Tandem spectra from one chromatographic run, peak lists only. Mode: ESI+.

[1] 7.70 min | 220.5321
strong (>30%): 105.0419 105.0681 144.0793 190.0320
medium (5-30%): 96.9353 100.9670 103.0530 109.9542 110.0923 115.0527 117.0665 119.0475 119.0838 119.9537 120.0469 121.0646 131.9500 131.9717 135.0190 137.9650 141.0462 143.0701 146.0893 149.0267 165.0572 175.1131 178.0309 179.0388

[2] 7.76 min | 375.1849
strong (>30%): 144.0795 232.1119
medium (5-30%): 145.0823 233.1144 375.1859
weak (<5%): 117.0688 143.0704

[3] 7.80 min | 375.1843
strong (>30%): 144.0794
medium (5-30%): 145.0829 232.1116 375.1853
weak (<5%): 117.0685 233.1150

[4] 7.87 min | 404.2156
strong (>30%): 144.0795 261.1409 404.2151
medium (5-30%): 105.0674 145.0835 185.0779 213.1367 262.1448
weak (<5%): 117.0671 120.0786 133.0808 138.0820 147.0743 168.0734 190.0321 213.0731 242.1499 256.2080 260.1043 263.1370

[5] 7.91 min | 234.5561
strong (>30%): 120.0428 190.0321
medium (5-30%): 95.0583 99.0117 100.0193 101.0044 112.0194 113.0276 114.0356 119.0589 130.0386 137.0051 139.0314 150.0349 153.0478 161.0709 165.0483 173.0710 178.0321 179.0357 180.0478 183.0585 191.0344 199.0354
weak (<5%): 125.0273 152.0406 163.0211 192.0288

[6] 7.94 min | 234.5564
strong (>30%): 95.0583 101.0037 190.0317
medium (5-30%): 100.0195 112.0200 113.0278 114.0353 120.0428 142.0301 153.0468 161.0708 165.0479 173.0704 178.0318 179.0384 180.0474 183.0580 191.0349 196.0416 199.0348 217.0455
weak (<5%): 99.0114 133.0302 137.0031 138.0368 154.0301 192.0293 224.0176

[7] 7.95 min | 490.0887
strong (>30%): 317.0386
medium (5-30%): 318.0413 319.0350 490.0909
weak (<5%): 133.0857 271.0511

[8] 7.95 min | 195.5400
strong (>30%): 105.0676
medium (5-30%): 95.0465 96.9585 103.0514 105.0407 106.0714 107.0472 113.0276 114.9696 117.9318 124.1080 128.9500 135.0420 135.9436 136.0541 146.9620 154.0695 168.1364
weak (<5%): 98.0584 109.0091 112.9422 112.9549 115.9295 123.0799 136.0713 141.0483 154.9683 181.1319

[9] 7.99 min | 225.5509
strong (>30%): 96.9448 100.9289 105.0685 107.0840 114.9448 119.0484 120.0558 124.9531 125.0694 126.9660 130.9431 133.0010 135.9426 145.9257 149.0244 150.0263 163.9420 178.0301 181.0980 204.0097 222.2186
medium (5-30%): 98.9722 116.9705 128.0698 128.9596 132.9546 146.9264 155.0623

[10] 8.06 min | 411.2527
strong (>30%): 125.1057 144.0795 268.1808 411.2528
medium (5-30%): 145.0825 269.1839
weak (<5%): 126.1105 140.1418

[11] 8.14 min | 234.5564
strong (>30%): 95.0583 190.0317
medium (5-30%): 100.0204 101.0035 112.0199 114.0351 120.0423 139.0318 152.0377 161.0717 165.0480 173.0710 178.0315 180.0469 183.0586 191.0348 192.0294 196.0430 199.0350 217.0463
weak (<5%): 96.0617 102.0069 113.0274 127.0304 133.0307 153.0472 154.0309 225.0504

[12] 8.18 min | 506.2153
strong (>30%): 116.0689 448.6840 506.2163
medium (5-30%): 102.0656 124.0798 131.0874 133.0845 146.0923 153.1005 177.1121 183.1490 190.0323 211.1437 229.1555 273.0773 279.0887 287.0748 295.0566 326.2050 344.1166 392.1414 392.1754 393.1411 434.6869 449.1855 449.6846 450.1847 497.2073

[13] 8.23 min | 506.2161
strong (>30%): 102.0658 116.0692 124.0791 133.0848 183.1489 190.0323 211.1444 287.0755 295.0564 392.1414 448.6847 506.2163
medium (5-30%): 109.0742 110.0697 131.0869 153.1006 177.1123 210.0679 229.1530 251.0950 264.0702 273.0742 279.0907 326.2088 344.1162 392.1755 434.6891 449.1851

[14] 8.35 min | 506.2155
strong (>30%): 102.0660 116.0688 183.1489 190.0320 211.1441 273.0757 287.0737 295.0569 392.1421 448.6844
medium (5-30%): 109.0741 110.0697 124.0789 131.0876 133.0847 144.0777 146.0927 177.1135 210.0674 251.0938 264.0705 279.0888 326.2067 344.1174 434.6853 435.1881 449.1868 506.2136

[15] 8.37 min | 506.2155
strong (>30%): 116.0690 133.0844 448.6847 506.2161
medium (5-30%): 102.0660 109.0741 124.0789 131.0872 146.0928 147.1004 153.1009 168.1067 175.1142 177.1120 183.1483 190.0317 191.1282 211.1442 251.0969 273.0762 287.0754 295.0576 326.2092 344.1178 392.1429 434.6874 449.1838 449.6875

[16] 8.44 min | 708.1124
strong (>30%): 102.0653 124.0796 133.0845 177.1113
medium (5-30%): 101.0578 103.0736 109.0735 117.0886 129.0892 131.0871 134.0866 146.0920 147.0997 153.1006 160.1094 168.1062 173.0980 173.1176 175.0954 175.1149 190.1179 191.1279 235.1519 295.0558 467.0685 610.1423 612.1393 628.1555

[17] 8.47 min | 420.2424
strong (>30%): 144.0794 277.1694 420.2429
medium (5-30%): 105.0681 145.0827 149.0222 278.1725
weak (<5%): 117.0680 119.0834 143.0718 150.0244 173.1083

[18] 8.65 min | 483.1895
strong (>30%): 229.1540
medium (5-30%): 120.0789 133.0840 230.1566 295.0566 483.1905
weak (<5%): 102.0657 103.0747 109.0741 124.0788 131.0873 138.0939 153.1000 177.1111 199.0536 369.1172 415.1786 475.0910 476.0974

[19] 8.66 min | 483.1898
strong (>30%): 229.1543
medium (5-30%): 133.0855 230.1578 295.0568 475.0930 483.1886
weak (<5%): 102.0658 109.0743 120.0787 124.0799 131.0879 146.0929 177.1122 183.1489 191.1281 355.1174 415.1808 418.1460 443.1741

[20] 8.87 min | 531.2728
strong (>30%): 102.0657 109.0731 124.0791 129.0897 131.0871 133.0848 177.1113
medium (5-30%): 101.0583 103.0738 119.0840 127.0748 131.0690 134.0862 138.0951 146.0929 147.1008 153.1012 160.1088 168.1057 173.1170 175.0973 175.1141 191.1285 200.1208 215.1270 221.1416 235.1544 295.0556

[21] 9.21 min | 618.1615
strong (>30%): 133.0844 317.0383 324.1139 618.1626
medium (5-30%): 102.0652 103.0735 109.0736 124.0793 129.0898 131.0869 138.0945 146.0927 147.1001 153.1001 175.1136 177.1115 191.1274 278.1270 318.0407 319.0355 325.1161 560.3797
weak (<5%): 101.0572 116.0824 160.1084 197.1272 326.1130 352.1104

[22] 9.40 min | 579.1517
strong (>30%): 317.0387
medium (5-30%): 133.0847 285.1029 318.0418 319.0365 579.1515
weak (<5%): 102.0657 109.0740 191.1282 286.1068

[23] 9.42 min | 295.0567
strong (>30%): 105.0685 144.0800 190.0341
medium (5-30%): 97.0635 117.0674 120.0419 122.0951 131.0824 137.0043 143.0698 145.0832 152.9710 159.0581 173.0704 180.0443 191.0339 200.0259 200.8684 207.8705 237.1090 265.0247 267.0150 295.0599
weak (<5%): 109.1003 179.0280 210.0226 248.8983 249.9135

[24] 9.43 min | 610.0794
strong (>30%): 133.0848 301.9814 610.0831
medium (5-30%): 101.0579 102.0655 103.0731 109.0739 124.0788 129.0906 131.0869 131.1049 138.0960 146.0924 147.1006 153.1009 175.1156 177.1124 191.1258 263.1212 300.9735 302.9869 319.9750 345.0357 347.9691 348.9754 350.9753 432.0484 576.0958

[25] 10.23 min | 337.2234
strong (>30%): 337.2237
medium (5-30%): 106.0710 107.9618 126.0636 133.0841 142.9379 144.0811 149.1310 155.8548 173.9842 187.9651 190.0340 199.9813 201.1637 205.1910 207.0083 225.1620 250.0874 253.0673 280.0724 289.1328 295.1618
weak (<5%): 106.0309 107.0785 158.0264 160.9477 200.9915 207.8629

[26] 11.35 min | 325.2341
strong (>30%): 95.0834 97.0992 115.9571 139.0714 139.1140 149.0126 153.1025 212.2076 267.1618 285.1757 325.2360
medium (5-30%): 97.0625 98.9741 107.9655 113.9736 127.9685 131.1037 162.9897 168.9616 176.9960 199.1123 210.9840 220.0201 244.8831 253.8844 254.0944 265.1366 282.1395

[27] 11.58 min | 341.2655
strong (>30%): 341.2654
weak (<5%): 97.1001 106.0855 107.0721 107.9653 114.0905 114.1290 115.0872 123.1115 133.0831 141.9569 144.0755 151.0911 153.1022 167.9934 173.0915 184.8883 185.8671 199.0079 221.1316 231.0590 240.2327 245.9337 252.8684 271.1108 282.0287 319.0506 322.3473

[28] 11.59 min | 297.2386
strong (>30%): 95.0825 109.1012 111.0795 113.9564 116.9730 126.1346 131.0708 137.9226 145.0380 177.1676 184.8865 188.0240 193.0839 194.8736 208.0992 211.8627 226.1930 232.8698 246.1184 257.2506 264.1028 280.1714
medium (5-30%): 104.9817 112.0465 124.1372 163.1110 163.1488 187.0026

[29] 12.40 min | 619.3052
strong (>30%): 619.3060
medium (5-30%): 119.0842 120.0869 601.2952
weak (<5%): 129.0536 134.9994 146.0901 157.0674 175.0761 176.0439 177.1110 300.9128 311.1669 312.1693 316.1795 318.9221 330.1793 353.2679 437.1933 485.2299 486.2376 553.8307 580.3193 598.3264 599.3310 602.2962 603.2998

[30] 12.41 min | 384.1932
strong (>30%): 105.0679 295.0579
medium (5-30%): 104.0594 112.0620 112.0869 121.0464 122.0947 142.0316 150.0784 152.9837 158.0607 164.0808 167.0673 178.0303 179.0391 190.0345 207.0569 216.1252 229.0804 229.1328 231.1443 233.0785 269.1387 272.0687 273.1051 293.0790 380.2939 381.3047

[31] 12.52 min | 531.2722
strong (>30%): 119.0840
medium (5-30%): 120.0877 133.0637 141.1114 263.1269
weak (<5%): 111.0427 129.9846 159.0903 177.1108

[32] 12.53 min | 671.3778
strong (>30%): 141.1126
medium (5-30%): 112.0843 119.0833 133.0835 163.1137 177.1114 267.1234 323.1840 324.1847 342.2671 342.7710 379.2489 471.2361 489.2415 527.2997 528.3049 531.2755 532.2738 545.3107
weak (<5%): 142.1153 237.1152 318.2376 337.2859 341.3018 415.1784 459.2820 460.2788 546.3142

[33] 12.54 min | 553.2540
strong (>30%): 553.2553
medium (5-30%): 119.0839 120.0879 133.0835 145.1017 157.0845 158.9651 226.9497 420.7171 517.1415 550.6173
weak (<5%): 95.0831 99.0771 107.0827 121.0908 129.9860 139.0316 141.1149 170.1033 191.0611 218.1649 219.0824 287.2154 336.0391 378.1591 399.1905 514.2733 532.2731

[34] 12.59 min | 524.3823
strong (>30%): 239.2367 313.2733 359.2435 359.7461 360.2440
medium (5-30%): 95.0836 109.0992 123.1165 221.2252 240.1285 241.1292 314.2752 331.2822 357.7455 358.2441 358.7458 360.7442 387.2036 389.1975 403.2157 405.2132 406.2156 407.2058 461.2412 463.2353 479.2496 480.2516 481.2437

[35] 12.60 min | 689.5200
strong (>30%): 353.2657 354.2691 355.2718
medium (5-30%): 239.2365 313.2734 356.2747 358.2447 359.2440 359.7458 360.2429 360.7433 524.3828 524.8849
weak (<5%): 240.1295 314.2763 331.2843 357.7455 358.7463 361.2432 405.2136 479.2509 523.3848 525.3829 525.8831

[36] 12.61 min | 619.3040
strong (>30%): 619.3048
medium (5-30%): 116.0079 117.0693 119.0840 133.0639 144.0809 157.0672 173.0567 205.0514 205.1059 222.2287 239.1142 244.1668 264.1945 265.9529 273.9126 284.1532 288.1125 318.9184 353.2653 435.1022 464.1189 527.0529 537.1337 539.1507 549.2280 602.3025 617.4189

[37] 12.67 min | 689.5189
strong (>30%): 226.9513 353.2671 354.2685 355.2722
medium (5-30%): 107.0476 107.9639 124.0793 151.0832 195.1740 218.0896 232.1296 239.2362 242.8488 243.9404 265.1687 287.1981 295.1178 359.7424 360.2444 360.7381 387.2018 524.3741 525.3826 526.3962 541.3232 675.3847 685.4308 686.4365

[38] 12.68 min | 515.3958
strong (>30%): 185.0777 226.9522 242.9256 243.9431
medium (5-30%): 98.1032 124.0778 133.0844 141.1117 143.0146 157.1416 158.9654 177.0491 180.0882 180.1348 242.0001 262.1206 307.2602 308.8886 309.2336 309.3358 327.2013 435.2043 457.0828 472.1815 495.3694 511.2943 512.3998 513.2732

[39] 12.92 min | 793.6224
strong (>30%): 221.1746 250.1775 266.1734
medium (5-30%): 158.9672 164.1034 178.1190 206.1513 220.1669 222.1788 226.9525 248.1588 251.1803 267.1761 362.3042 406.2921 408.3075 409.3090 441.2958
weak (<5%): 133.0897 207.1555 221.1376 226.8777 243.9397 252.8813 263.2224 362.9304 388.8521 455.3367

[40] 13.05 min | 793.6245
strong (>30%): 221.1745 250.1774
medium (5-30%): 178.1201 206.1518 220.1669 222.1786 251.1801 266.1724 362.3024 408.3083
weak (<5%): 108.0408 122.0568 136.0716 137.0791 150.0879 164.1045 165.1117 179.1259 192.1352 248.1627 249.1680 267.1759 294.1681 363.3059

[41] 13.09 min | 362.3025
strong (>30%): 109.0998 158.9639 362.3022
medium (5-30%): 97.0999 98.0577 99.1130 105.0676 112.0883 116.9679 129.9849 135.0052 139.0795 140.9854 141.1129 171.1788 184.8891 186.8802 202.9856 223.0282 226.9518 229.0713 241.0530 248.0008 253.9708 260.1716 298.3118 327.2943 359.1959

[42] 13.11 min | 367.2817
strong (>30%): 95.0827 184.8899 367.2811
medium (5-30%): 107.9692 108.0868 112.1159 121.1000 133.0848 141.1128 147.1186 151.0943 155.0060 158.9955 161.1333 173.0082 180.0201 204.9211 217.8714 218.8656 233.1149 247.2182 254.8701 255.0795 267.0026 283.2607 301.2092 356.0748 364.2478

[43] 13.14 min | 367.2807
strong (>30%): 184.8896 367.2827
medium (5-30%): 95.0835 132.1018 151.0958 164.9186 173.0302 179.0852 185.8889 190.0294 190.9941 201.1110 214.1233 232.9664 236.8971 239.1730 243.2074 254.8702 286.0140 298.9092 301.2113 302.7993 328.2909 330.1994 364.4238 364.8632 365.1283 365.1442

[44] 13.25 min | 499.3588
strong (>30%): 499.3600
medium (5-30%): 158.9646 226.9504 284.2642
weak (<5%): 129.9876 133.0857 146.0578 148.9618 161.1327 184.8901 210.1137 213.1167 218.1148 243.1148 252.8761 254.1397 283.1747 283.2621 285.2691 295.9508 297.1956 346.7865 361.2810 365.3491 445.8227 495.5627 496.5719 497.3480

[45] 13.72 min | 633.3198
strong (>30%): 119.0845 158.9639 226.9506 633.3223
medium (5-30%): 108.9929 120.0867 129.0518 129.9845 141.1075 141.1633 177.1120 194.1123 220.1288 221.1129 283.2571 311.2939 334.2368 362.9288 382.2951 398.8322 416.2592 462.2224 475.3895 612.3383 615.3590 630.4722 631.4739 631.5688

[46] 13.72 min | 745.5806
strong (>30%): 381.2967 382.3030 383.3042 709.3809
medium (5-30%): 133.0841 265.9610 387.2725 387.7744 388.2715 388.7763 391.3182 426.4791 566.4344 566.9315 727.5630 745.5864
weak (<5%): 107.9670 123.9380 134.0896 141.1611 177.1131 226.9513 267.2691 341.3063 345.9257 357.3372 384.3085 710.3853

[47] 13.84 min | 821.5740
strong (>30%): 112.0855 119.0841 141.1121
medium (5-30%): 120.0868 133.0633 142.1150 681.4700 682.4741 722.4991 723.5026
weak (<5%): 98.0691 111.0423 146.0964 226.9518 545.3849 547.3978 588.4323 679.4544 680.4580 683.4752 724.5098 751.5236

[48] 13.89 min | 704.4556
strong (>30%): 119.0838 704.4573
medium (5-30%): 120.0870 226.9505
weak (<5%): 111.0424 121.0906 129.0533 130.0563 158.9637 184.8888 197.9752 263.1277 362.9226 414.3302 419.1807 683.4801

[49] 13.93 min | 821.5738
strong (>30%): 112.0851 119.0839 141.1121
medium (5-30%): 98.0694 142.1152 681.4712 682.4763 722.4979 723.5038
weak (<5%): 111.0427 120.0871 133.0631 146.0956 547.3979 588.4251 679.4540 724.5034

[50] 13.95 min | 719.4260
strong (>30%): 719.4277
weak (<5%): 106.9495 135.0011 158.9629 226.9512 265.9648 306.8971 320.8646 379.9182 497.2777

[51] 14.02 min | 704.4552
strong (>30%): 119.0840 704.4567
medium (5-30%): 120.0874 226.9515
weak (<5%): 111.0427 121.0910 129.0536 135.0788 158.9641 683.4791

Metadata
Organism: Xenorhabdus
Mass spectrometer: impact
Preparation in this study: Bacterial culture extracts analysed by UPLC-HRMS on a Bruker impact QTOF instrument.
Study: Xenorhabdus Photorhabdus GoetheUni
Accession: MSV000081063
